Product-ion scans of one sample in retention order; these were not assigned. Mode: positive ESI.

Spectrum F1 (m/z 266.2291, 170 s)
124.9920 (17);
170.0910 (24);
181.0869 (38);
208.1091 (29);
210.0865 (27);
214.0701 (18);
220.1083 (28);
224.0765 (18);
225.0428 (17);
238.1585 (34);
238.8267 (18);
239.1651 (26);
248.1432 (100);
249.1445 (32)

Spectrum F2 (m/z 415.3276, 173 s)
128.0591 (8);
137.0541 (9);
140.0043 (10);
154.1855 (8);
168.0440 (9);
202.0003 (8);
219.0972 (100);
220.1006 (26);
221.1111 (12);
222.0737 (26);
237.1100 (23);
278.9877 (8);
287.1210 (9);
413.1437 (8)

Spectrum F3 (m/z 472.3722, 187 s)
149.0613 (17);
154.0572 (17);
200.1041 (17);
245.1553 (21);
250.1132 (17);
280.1561 (20);
296.1484 (18);
299.1323 (17);
317.1192 (17);
333.2417 (100);
334.2410 (18);
430.2261 (45);
431.2239 (18);
443.4677 (18)

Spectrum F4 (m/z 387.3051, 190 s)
121.0998 (60);
177.0153 (57);
202.0964 (59);
246.1063 (100);
272.1354 (66);
278.0100 (74);
283.1523 (92);
310.9149 (61);
313.6794 (59);
320.9651 (58);
329.0535 (89);
358.3730 (57);
375.1467 (59);
385.1905 (62)

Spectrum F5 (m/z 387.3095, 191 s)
90.8784 (37);
137.0610 (36);
177.0848 (41);
217.7666 (38);
259.9972 (49);
271.1138 (100);
272.1272 (38);
289.1364 (44);
329.0590 (99);
357.0479 (39);
357.6687 (50);
371.2019 (39);
384.1122 (51);
385.1891 (55)

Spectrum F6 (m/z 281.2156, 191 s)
111.0455 (66);
143.0861 (55);
162.9717 (47);
172.0053 (47);
177.1106 (46);
199.1167 (46);
203.0396 (46);
208.0473 (52);
223.0910 (61);
231.1324 (49);
241.0895 (56);
244.0716 (54);
260.0971 (52);
279.1686 (100)

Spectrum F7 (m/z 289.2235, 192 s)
149.1169 (42);
175.0769 (56);
181.0363 (43);
209.1077 (46);
225.1681 (52);
229.1190 (91);
238.1319 (46);
241.0915 (58);
247.1095 (46);
258.0724 (44);
265.0766 (56);
274.2498 (100);
274.2826 (56);
287.1261 (53)

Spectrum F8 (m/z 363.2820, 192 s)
117.0901 (78);
137.0609 (52);
147.0775 (100);
181.0708 (53);
185.0646 (51);
194.1462 (51);
226.1308 (50);
227.1225 (51);
276.1457 (51);
280.1099 (55);
289.1003 (50);
329.1859 (56);
352.1606 (54);
361.2373 (67)

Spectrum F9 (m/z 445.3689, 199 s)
136.9723 (71);
197.1137 (100);
200.0612 (69);
221.0446 (65);
261.1282 (66);
271.1135 (93);
305.0466 (69);
313.6649 (88);
329.1625 (82);
336.1371 (73);
379.4257 (64);
389.8553 (71);
407.1493 (66);
443.3128 (66)

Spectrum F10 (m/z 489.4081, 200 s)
118.0356 (61);
142.0902 (52);
157.0380 (52);
181.0202 (48);
241.0585 (52);
241.1402 (88);
245.1205 (53);
262.9519 (51);
271.1165 (66);
304.9634 (58);
328.9873 (50);
373.1829 (100);
374.1871 (69);
408.9870 (54)

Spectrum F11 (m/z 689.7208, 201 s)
130.0599 (6);
191.0691 (6);
249.1798 (49);
327.2460 (7);
335.1493 (6);
356.1916 (9);
356.2536 (100);
357.2545 (40);
358.1298 (6);
358.2610 (12);
377.1537 (6);
591.5072 (6);
610.1819 (7);
631.0354 (6)

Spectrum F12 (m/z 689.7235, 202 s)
249.1796 (30);
250.1819 (7);
356.2537 (100);
357.2570 (28);
358.2611 (5)

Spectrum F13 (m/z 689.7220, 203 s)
249.1811 (21);
250.1839 (8);
356.1779 (5);
356.2539 (100);
357.2560 (18)

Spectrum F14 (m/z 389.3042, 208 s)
138.0673 (16);
174.1278 (16);
179.0374 (100);
197.0460 (68);
215.0146 (76);
215.0573 (32);
217.0088 (21);
224.9147 (16);
233.0228 (51);
241.0405 (17);
251.0268 (22);
259.0559 (24);
331.8914 (16);
343.0958 (16)

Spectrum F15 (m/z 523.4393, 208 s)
215.0820 (47);
215.9147 (50);
271.1120 (100);
272.1292 (50);
323.1484 (59);
329.2624 (46);
341.1533 (49);
343.1689 (81);
384.8858 (52);
391.2012 (54);
520.2722 (44);
521.2211 (50);
521.2897 (71);
521.3518 (60)

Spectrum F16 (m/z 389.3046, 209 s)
108.0169 (19);
146.0920 (19);
147.0799 (21);
165.0899 (19);
179.0345 (100);
197.0471 (33);
209.0816 (20);
215.0122 (36);
233.0235 (85);
328.1126 (45);
343.1610 (27);
350.0424 (21);
387.1729 (74);
387.2049 (39)

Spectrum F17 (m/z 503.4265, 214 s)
181.1248 (30);
197.1149 (43);
198.0538 (27);
210.0819 (26);
226.1548 (27);
237.0491 (29);
255.1543 (65);
327.0734 (40);
329.1562 (100);
375.1583 (27);
381.6860 (26);
387.1907 (39);
409.1281 (25);
429.1662 (29)

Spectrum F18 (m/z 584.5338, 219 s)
207.7860 (47);
233.0638 (40);
271.1380 (45);
295.1993 (100);
312.1502 (63);
336.2395 (40);
359.2361 (43);
399.9847 (43);
429.2277 (41);
471.2386 (66);
497.2378 (53);
510.3203 (45);
557.3301 (45);
566.3530 (43)

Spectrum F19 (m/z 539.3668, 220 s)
173.0965 (83);
269.1714 (100);
297.1447 (88);
299.1035 (81);
342.7480 (86);
381.1990 (90);
391.8144 (76);
399.0769 (78);
406.1093 (79);
409.2287 (78);
446.1943 (78);
478.9833 (78);
528.4804 (79);
537.2925 (78)

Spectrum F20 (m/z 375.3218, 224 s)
161.0945 (31);
170.9331 (24);
264.0798 (24);
269.1554 (24);
284.9666 (22);
296.1408 (27);
297.2383 (24);
311.0871 (25);
315.2396 (22);
317.2216 (21);
320.1065 (21);
329.2032 (25);
373.1249 (46);
373.1996 (100)

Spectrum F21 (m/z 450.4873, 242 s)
112.0725 (33);
260.9714 (16);
277.1194 (15);
305.2331 (15);
335.2811 (16);
336.2873 (100);
337.2865 (29);
373.1174 (18);
376.1657 (19);
388.8840 (22);
442.2739 (15);
447.2141 (17);
448.2185 (75);
448.2843 (20)

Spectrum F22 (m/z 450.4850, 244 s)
112.0719 (60);
114.0862 (16);
197.2479 (15);
299.1938 (23);
305.1479 (21);
336.2876 (100);
337.2881 (61);
352.1806 (16);
376.4509 (17);
389.2431 (17);
390.4181 (16);
416.0370 (17);
447.2941 (16);
448.2378 (21)

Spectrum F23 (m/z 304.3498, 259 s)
139.1068 (9);
191.1378 (10);
215.1458 (9);
216.8862 (9);
217.9516 (9);
242.9316 (9);
254.1371 (10);
261.1429 (10);
266.0690 (9);
285.1353 (11);
286.2508 (100);
287.2533 (35);
288.2694 (12);
289.1679 (12)

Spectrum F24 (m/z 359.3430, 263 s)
108.9869 (39);
133.0652 (42);
151.0697 (46);
205.1518 (40);
212.1462 (37);
244.8958 (43);
253.1874 (47);
258.0560 (39);
261.8682 (52);
279.0967 (89);
313.1397 (38);
327.6633 (49);
357.1082 (100);
357.1954 (62)

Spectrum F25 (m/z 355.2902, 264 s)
82.9481 (59);
132.0305 (60);
139.8475 (56);
179.0784 (54);
205.9565 (64);
216.8889 (57);
219.1193 (56);
264.2635 (52);
267.1281 (92);
279.0985 (100);
311.3074 (67);
313.1784 (55);
338.8755 (51);
353.2552 (62)

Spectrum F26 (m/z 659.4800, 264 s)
341.1384 (100);
342.1400 (32);
343.1334 (49);
344.1394 (10)

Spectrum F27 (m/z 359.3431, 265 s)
121.1060 (35);
197.1019 (35);
236.1176 (37);
259.0862 (35);
274.1476 (36);
279.0969 (66);
279.1429 (35);
282.9097 (36);
283.0269 (37);
283.1709 (39);
338.8743 (35);
342.2395 (55);
357.1107 (100);
357.2180 (91)

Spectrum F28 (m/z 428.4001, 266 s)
91.0508 (42);
109.0990 (45);
226.9494 (100);
315.0792 (44);
319.1871 (41);
323.1605 (42);
329.0512 (44);
342.0589 (44);
350.0673 (45);
350.1641 (45);
350.8931 (72);
359.2374 (63);
391.4476 (45);
426.2527 (53)

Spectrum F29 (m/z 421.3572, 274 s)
140.0620 (66);
149.0172 (70);
288.9175 (86);
289.8554 (68);
315.8650 (66);
324.0244 (59);
335.0909 (61);
341.1220 (67);
341.9459 (77);
344.8818 (100);
345.0444 (62);
350.8843 (94);
366.0050 (61);
419.2230 (70)

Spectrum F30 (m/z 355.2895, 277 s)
58.0196 (62);
101.0963 (57);
119.0800 (55);
175.1268 (86);
248.0362 (55);
258.9265 (98);
290.2829 (70);
294.1491 (55);
295.1704 (79);
297.1424 (100);
323.1434 (57);
337.1753 (55);
339.0847 (56);
353.3453 (64)

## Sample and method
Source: Cyanobacteria
Acquired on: maXis
Preparation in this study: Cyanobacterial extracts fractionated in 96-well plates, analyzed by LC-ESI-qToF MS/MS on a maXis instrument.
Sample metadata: method: LC-ESI-qToF MS/MS, maXis
Project: Cyanobacteria
